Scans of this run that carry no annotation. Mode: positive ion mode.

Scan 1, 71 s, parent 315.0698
105.0309: 1000, 147.0253: 135, 154.9363: 116, 149.0613: 104, 251.0530: 87, 105.0096: 73, 119.0298: 69, 124.0462: 69, 213.0595: 66, 283.8379: 59, 115.0038: 57, 129.0161: 52, 106.0312: 50, 123.0456: 50, 299.2124: 47, 313.0696: 43, 252.0645: 40, 157.0853: 38, 275.0608: 35, 297.1551: 33, 279.0519: 31

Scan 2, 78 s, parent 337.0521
337.0539: 1000, 105.0315: 194, 106.0358: 69, 233.0693: 55, 233.0243: 48, 267.1456: 48, 151.0457: 46, 208.9554: 43, 246.0886: 43, 293.7413: 43, 269.0891: 42, 285.0088: 42, 186.1670: 40, 98.9728: 39, 132.9435: 39, 143.0044: 39, 335.0005: 39, 98.1015: 38, 167.0763: 38, 219.0241: 38, 268.1355: 38, 147.0403: 35, 196.0953: 35, 199.0320: 35, 281.0647: 33, 322.1126: 33, 183.1473: 32, 178.9546: 30

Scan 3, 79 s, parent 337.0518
337.0529: 1000, 185.0397: 97, 319.0644: 91, 106.0346: 75, 147.0406: 69, 335.1015: 69, 148.0685: 59, 295.0380: 56, 320.0494: 56, 139.1137: 44

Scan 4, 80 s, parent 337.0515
337.0531: 1000, 319.0467: 106, 278.0975: 77, 105.0300: 66, 219.1450: 61, 218.0524: 58, 141.0173: 55, 186.9295: 55, 249.0413: 55, 203.0574: 53, 266.1480: 53, 200.0188: 42, 265.0938: 42, 248.8368: 40, 106.0345: 37, 278.9440: 37, 201.7621: 32

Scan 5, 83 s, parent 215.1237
215.1226: 1000, 124.9931: 112, 144.0788: 82, 102.0904: 79, 125.9884: 71, 213.0886: 49

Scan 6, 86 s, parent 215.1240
215.1271: 1000, 105.0300: 94, 162.9700: 86, 167.1151: 83, 88.1104: 66, 142.1168: 54

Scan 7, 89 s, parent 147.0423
147.0411: 1000, 119.0433: 158, 117.0694: 101, 101.0222: 70, 134.0347: 47

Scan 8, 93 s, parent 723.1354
409.0715: 1000, 233.0280: 347, 177.0519: 273, 585.1856: 135, 410.0748: 118, 337.0699: 115, 125.0976: 108, 195.0637: 104, 448.9595: 98, 631.9182: 94, 115.0577: 91, 327.1269: 91, 407.0439: 91, 179.0605: 88, 150.0954: 74, 245.1252: 67, 443.0544: 67, 178.0606: 64, 234.0214: 64, 260.0938: 64, 636.0768: 61, 147.0413: 57, 338.0505: 57, 409.2000: 57, 529.0499: 47, 199.0307: 44, 314.0771: 44, 337.0251: 40

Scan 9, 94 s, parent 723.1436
177.0518: 1000, 409.0682: 844, 233.0249: 283, 409.1093: 250, 337.0495: 229, 410.0423: 229, 406.1615: 213, 208.0420: 180, 145.0266: 115, 371.7010: 111, 384.0920: 111, 667.0790: 111, 367.9922: 107, 199.0312: 102, 337.0848: 102, 374.9761: 102, 395.9799: 94, 407.1512: 90, 439.1367: 90, 591.8882: 82, 709.2769: 82, 258.9823: 74, 274.0518: 74, 338.9773: 74, 407.0260: 74, 601.3011: 74, 310.1995: 70, 199.0535: 66

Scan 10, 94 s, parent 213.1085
213.1078: 1000, 148.0394: 20, 125.0902: 19, 127.0478: 19, 167.0229: 17, 91.0523: 14, 195.1259: 8

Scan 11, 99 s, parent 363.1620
363.1587: 1000, 305.1568: 137, 120.0772: 86, 218.9590: 78, 116.0700: 75, 253.0771: 75, 307.1623: 75, 251.0719: 59, 222.0192: 56, 131.1114: 54, 361.1283: 51, 247.1486: 46, 306.1617: 38

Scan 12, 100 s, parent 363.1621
363.1609: 1000, 105.0332: 111, 153.0229: 103, 305.1608: 103, 209.0594: 59, 184.1382: 57, 220.1417: 57, 309.0203: 54, 346.2534: 54, 225.0425: 51, 146.0333: 43, 287.0627: 43, 160.0743: 41, 330.2686: 41

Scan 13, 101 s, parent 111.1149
111.1155: 1000, 87.0025: 145, 100.0044: 94, 99.0116: 83, 97.0070: 72, 83.0854: 70, 96.0074: 54

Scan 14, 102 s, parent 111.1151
111.1149: 1000, 87.0027: 183, 97.0080: 147, 83.0829: 115, 96.0034: 84, 88.9527: 79, 99.0135: 48

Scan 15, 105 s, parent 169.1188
169.1194: 1000, 95.0510: 86, 151.1119: 82, 125.0929: 72, 83.0491: 62, 150.0830: 58, 127.0417: 48

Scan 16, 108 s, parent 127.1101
109.0998: 1000, 127.1103: 866, 81.0684: 58, 110.1026: 56, 109.0251: 49, 111.1123: 47, 109.0559: 45, 98.9810: 39

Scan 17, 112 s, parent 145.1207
109.0994: 1000, 127.1101: 328, 145.1238: 108, 120.0073: 36

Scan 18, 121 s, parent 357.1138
357.1155: 1000, 355.1322: 150, 147.0922: 121, 107.0661: 112, 348.1513: 104, 355.1632: 96, 251.1077: 83, 216.0917: 79, 295.0570: 79, 292.9502: 71, 341.2141: 62, 273.1209: 58, 278.9764: 58, 313.1207: 58, 311.1461: 54, 249.0976: 46

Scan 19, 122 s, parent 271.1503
271.1497: 1000, 269.1463: 134, 163.9843: 110, 247.0963: 106, 231.0917: 79, 189.0508: 62, 231.0480: 45, 219.0859: 41

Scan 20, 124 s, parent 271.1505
271.1535: 1000, 247.0866: 81, 213.1118: 76, 93.0699: 69

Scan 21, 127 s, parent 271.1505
271.1489: 1000, 247.0846: 126, 109.1062: 108, 229.0752: 102, 181.0637: 97, 220.0428: 91, 212.0546: 77, 208.1264: 71, 248.0786: 55, 141.1412: 53, 138.1262: 44, 199.0614: 44, 207.0669: 40, 209.0105: 40, 98.9743: 38, 232.9926: 38, 243.0885: 26

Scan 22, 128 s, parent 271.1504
271.1514: 1000, 247.0797: 135, 237.1038: 59, 209.0897: 54, 128.1166: 46, 249.0951: 46, 266.1064: 46, 134.0577: 43, 261.1124: 42, 143.0809: 38, 248.0833: 37, 112.9822: 30, 158.0759: 26, 229.0676: 24, 151.0777: 22

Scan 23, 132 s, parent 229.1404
229.1382: 1000, 203.1168: 118, 103.0514: 99, 200.0812: 92, 155.1049: 89, 128.9460: 86, 204.9673: 83, 84.9580: 70, 169.0455: 64, 169.1138: 64, 211.0622: 64, 152.0582: 51

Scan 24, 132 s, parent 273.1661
273.1670: 1000, 271.1507: 224, 247.0867: 67, 267.1332: 42, 141.0886: 26, 270.8701: 25

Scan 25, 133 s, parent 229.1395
229.1412: 1000, 186.9582: 161, 159.0078: 89, 190.9641: 86, 151.0358: 79, 84.9600: 76, 99.0729: 72, 174.0532: 62, 173.0794: 58, 181.9432: 58, 213.1400: 58

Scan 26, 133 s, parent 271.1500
271.1494: 1000, 247.0828: 337, 101.0922: 73, 155.0277: 68, 229.0728: 64, 230.0563: 59, 269.1272: 59, 127.9936: 52, 201.0755: 52, 161.9969: 46, 248.1114: 41, 145.0143: 39, 248.0800: 39, 202.0833: 36, 210.9057: 36, 230.0845: 34

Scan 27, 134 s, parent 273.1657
273.1655: 1000, 271.1492: 139, 155.0712: 33, 177.0032: 33, 224.1487: 29, 176.9758: 24, 109.1004: 23, 185.0703: 23, 252.0959: 23, 149.0641: 22, 227.0719: 22, 230.0810: 21, 201.0746: 20, 220.0039: 18, 168.0997: 17, 271.0807: 14

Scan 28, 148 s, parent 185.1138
185.1119: 1000, 155.0762: 223, 121.0950: 164, 97.0598: 146, 143.9649: 136, 107.9498: 132, 127.0740: 127, 169.0817: 109, 109.0656: 95, 167.0533: 86, 163.9424: 55

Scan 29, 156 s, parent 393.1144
393.1155: 1000, 349.1208: 188, 391.2216: 133, 127.0396: 123, 375.0902: 80, 87.0043: 71, 215.1167: 71, 159.1174: 65, 339.0715: 56, 384.1118: 56, 287.1216: 46, 307.1176: 37, 259.1148: 34

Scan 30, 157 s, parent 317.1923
317.1948: 1000, 149.0576: 133, 105.0344: 129, 291.1088: 99, 119.0759: 76, 195.0992: 61, 242.1385: 57, 315.1503: 49

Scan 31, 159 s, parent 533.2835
533.2844: 1000, 507.9889: 144, 158.9969: 134, 303.0858: 118, 387.0125: 115, 160.0813: 112, 145.0286: 93, 291.0343: 89, 339.1036: 83, 161.0692: 80, 196.0603: 80, 347.1623: 80, 193.0396: 77, 177.0505: 73, 413.1562: 73, 371.1437: 70, 389.2070: 70, 178.0709: 67, 116.0683: 64, 147.0422: 64, 319.0692: 64, 333.1465: 64, 432.1276: 64, 121.9732: 61, 181.1200: 61, 303.1209: 61, 517.3156: 61, 531.0967: 61

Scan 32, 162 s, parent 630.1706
303.0848: 1000, 476.1205: 260, 153.0201: 256, 179.0325: 247, 331.0968: 247, 304.0955: 196, 377.0533: 196, 630.1668: 174, 449.1365: 158, 465.1458: 158, 466.1494: 158, 195.0256: 149, 177.0561: 146, 147.0629: 139, 395.0603: 130, 463.1297: 120, 301.0673: 117, 483.1143: 114, 149.0616: 111, 198.0299: 104, 160.9971: 98, 431.1313: 98, 510.0664: 98, 166.9988: 92, 265.0851: 92, 326.0067: 92, 130.0518: 85, 473.1143: 85

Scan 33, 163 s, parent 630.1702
303.0869: 1000, 476.1166: 389, 177.0529: 276, 377.0585: 239, 503.0800: 235, 331.0974: 232, 465.1458: 215, 245.0422: 191, 252.0414: 191, 401.1198: 157, 431.1231: 150, 475.1231: 150, 178.0564: 147, 449.1398: 140, 110.9800: 136, 201.0081: 136, 483.0981: 136, 85.0282: 133, 479.1234: 130, 261.0539: 123, 467.1499: 123, 422.2079: 119, 179.0299: 116, 180.0355: 116, 286.0242: 116, 359.0415: 116, 301.0827: 109, 630.1683: 109

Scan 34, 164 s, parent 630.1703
303.0862: 1000, 153.0204: 269, 476.1164: 246, 465.1350: 223, 630.1696: 198, 304.0868: 193, 301.0681: 187, 341.0220: 127, 331.0965: 122, 377.0508: 120, 503.0761: 118, 177.0523: 101, 479.1270: 101, 147.0641: 95, 463.1195: 87, 395.0654: 81, 449.1419: 80, 477.1226: 80, 145.0294: 74, 178.0571: 72, 179.0247: 72, 483.1058: 67, 611.1978: 65, 627.3673: 65, 379.0370: 64, 466.1241: 64, 198.0329: 62, 263.0449: 62

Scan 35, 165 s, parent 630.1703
303.0850: 1000, 153.0161: 354, 304.0870: 241, 476.1159: 234, 449.1417: 171, 359.0394: 170, 465.1405: 154, 129.0540: 139, 177.0561: 102, 395.0607: 100, 483.1093: 98, 331.0653: 90, 331.0995: 85, 341.0358: 78, 245.0331: 67, 85.0286: 66, 344.0225: 65, 477.1159: 60, 377.0559: 56, 287.0455: 50, 450.1497: 49, 263.0676: 47, 326.0126: 44, 413.1221: 42, 419.0710: 41, 479.0741: 40, 483.1451: 39, 325.0644: 37

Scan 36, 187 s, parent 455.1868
455.1893: 1000, 369.1493: 376, 177.0557: 91, 370.1612: 56, 351.1406: 47, 133.0970: 41, 282.0533: 35, 93.0697: 34, 421.7588: 33, 433.2168: 33, 207.1398: 32, 288.0870: 32, 372.2151: 30, 167.1044: 29, 428.7641: 27, 283.0673: 26, 337.0778: 26, 305.0634: 25, 371.1479: 25, 204.0639: 24, 431.0908: 24, 453.1948: 24, 373.1440: 23, 421.2372: 23, 209.1428: 22, 215.1225: 22, 245.0655: 22, 285.1093: 22

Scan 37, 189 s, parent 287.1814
287.1820: 1000, 211.1340: 129, 285.1669: 110, 179.0199: 103, 255.1914: 77, 265.0977: 74, 271.1385: 70, 237.8997: 51, 253.0156: 51

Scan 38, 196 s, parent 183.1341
183.1342: 1000, 159.9684: 332, 131.0524: 119, 157.0666: 119, 137.0953: 108, 141.9609: 102, 99.0734: 95, 177.9773: 85, 106.9433: 71, 135.1170: 64, 163.9724: 64, 164.0629: 44

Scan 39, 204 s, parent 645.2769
645.2733: 1000, 483.2182: 428, 421.1281: 159, 259.0691: 140, 232.9897: 136, 517.5189: 136, 409.1159: 125, 127.0270: 100, 145.0290: 100, 175.0076: 100, 225.0733: 100, 405.2332: 100, 175.0402: 92, 167.0733: 89, 197.0963: 85, 569.7209: 85, 309.0600: 81, 315.0854: 74, 527.0625: 74, 643.7764: 74, 578.9543: 70, 347.0760: 66, 349.0553: 66, 303.1605: 63, 329.0473: 63, 594.1068: 59, 584.2312: 48, 363.1595: 44

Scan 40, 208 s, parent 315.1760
315.1775: 1000, 313.1628: 160, 105.0307: 85, 313.1991: 71, 177.0504: 45, 245.1456: 45, 313.1328: 40, 211.0941: 27, 145.0256: 26, 236.0809: 25, 256.8152: 25, 238.1114: 23, 257.0865: 22, 292.1479: 22, 119.0845: 21, 179.0001: 21, 213.0167: 21, 218.0012: 21, 203.1236: 20, 254.1019: 20, 97.0628: 19, 100.0700: 19, 156.0328: 19, 161.0532: 19, 241.0162: 19, 262.9957: 19, 171.1030: 18, 256.0682: 18

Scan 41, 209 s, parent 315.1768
315.1780: 1000, 313.1599: 106, 105.0306: 87, 177.0581: 70, 313.1953: 47, 149.0589: 46, 145.0241: 31, 235.0398: 30, 263.0215: 26, 160.1227: 24, 163.0302: 24, 307.1506: 23, 189.1215: 22, 244.9866: 22, 300.0982: 22, 265.0792: 21, 311.0185: 20, 201.1285: 20, 137.0500: 19, 192.0683: 19, 277.0768: 19, 303.0543: 19, 147.0467: 18, 212.0574: 18, 231.9872: 18, 257.0878: 18, 109.0271: 17, 154.9944: 17

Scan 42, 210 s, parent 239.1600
239.1600: 1000, 111.1126: 215, 224.0770: 170, 123.1145: 150, 204.1035: 145, 165.0592: 135, 105.0329: 125, 180.0623: 125, 177.0531: 120, 236.0825: 120, 151.0756: 115, 220.1691: 90, 232.9696: 90, 173.0531: 85, 237.1472: 80, 165.0837: 75, 219.0153: 75, 184.1663: 70, 193.1553: 55

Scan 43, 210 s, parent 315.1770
315.1769: 1000, 313.1607: 114, 105.0314: 97, 177.0403: 83, 297.9337: 76, 313.2018: 76, 149.0587: 69, 161.0172: 67, 181.1241: 59, 183.1353: 57, 149.1299: 55, 243.0248: 55, 249.0645: 52, 254.0636: 50, 162.9424: 48, 303.1934: 45, 176.1053: 40, 271.1296: 36

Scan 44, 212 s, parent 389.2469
389.2482: 1000, 177.0514: 132, 244.0980: 118, 160.9480: 93, 315.1295: 89, 331.2337: 89, 193.0897: 79, 207.0635: 79, 315.0687: 75, 254.0062: 71, 225.0389: 57

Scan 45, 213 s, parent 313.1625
313.1590: 1000, 177.0514: 259, 138.9787: 161, 91.0536: 141, 173.1275: 137, 311.1495: 129, 167.1081: 125, 296.2020: 125, 311.1833: 118, 259.0667: 106, 254.1376: 82, 305.0695: 78, 105.0349: 75, 173.0286: 67, 149.0555: 63, 177.0027: 63, 267.0032: 51

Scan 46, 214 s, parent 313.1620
313.1600: 1000, 177.0516: 156, 105.0307: 114, 311.1946: 107, 234.1185: 84, 165.0878: 62, 266.9878: 55, 276.9078: 55, 311.1523: 55

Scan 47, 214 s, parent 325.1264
325.1233: 1000, 201.0834: 213, 306.1444: 158, 302.2011: 129, 247.0717: 114, 323.1885: 114, 117.0941: 109, 283.1472: 104, 173.0835: 99, 137.0618: 94, 196.9474: 94, 197.0444: 94, 233.0552: 94, 323.2225: 94, 221.0660: 89, 139.0576: 84, 297.1110: 84, 317.0292: 84, 227.0849: 79, 223.0865: 74, 225.0792: 69, 254.0899: 64

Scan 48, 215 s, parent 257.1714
257.1735: 1000, 215.0701: 76, 241.1368: 76, 196.1504: 66, 219.1698: 53, 241.0947: 53

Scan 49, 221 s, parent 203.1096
203.1104: 1000, 154.0793: 138, 185.1568: 121, 171.0278: 90, 195.1069: 90, 160.1169: 79, 141.0873: 76, 194.9694: 69

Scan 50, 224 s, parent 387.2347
387.2332: 1000, 332.1117: 21, 147.1196: 14, 216.1220: 13, 209.0476: 12, 385.2200: 12, 278.1005: 10, 367.1851: 10, 175.1076: 9, 385.1607: 9, 368.2881: 9, 213.1426: 8, 217.0609: 8, 317.0648: 8, 177.0562: 7, 385.2631: 7

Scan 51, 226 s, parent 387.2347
387.2330: 1000, 385.2176: 29, 144.0630: 20, 349.2350: 20, 223.0454: 19, 327.0192: 19, 175.1159: 16, 177.0505: 15, 277.1414: 15, 361.0593: 14, 176.1364: 14, 81.0689: 13, 202.1115: 13, 215.1310: 12, 252.1324: 11, 279.1124: 11, 288.0682: 11, 368.2502: 11, 385.2960: 11, 177.0194: 11, 367.2393: 11, 191.1760: 10, 384.4381: 9, 145.0217: 9

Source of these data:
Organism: Citrus sinensis
Mass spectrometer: maXis 4G
Material: leaf
Extract: ethanol
Strain: Valencia orange
Data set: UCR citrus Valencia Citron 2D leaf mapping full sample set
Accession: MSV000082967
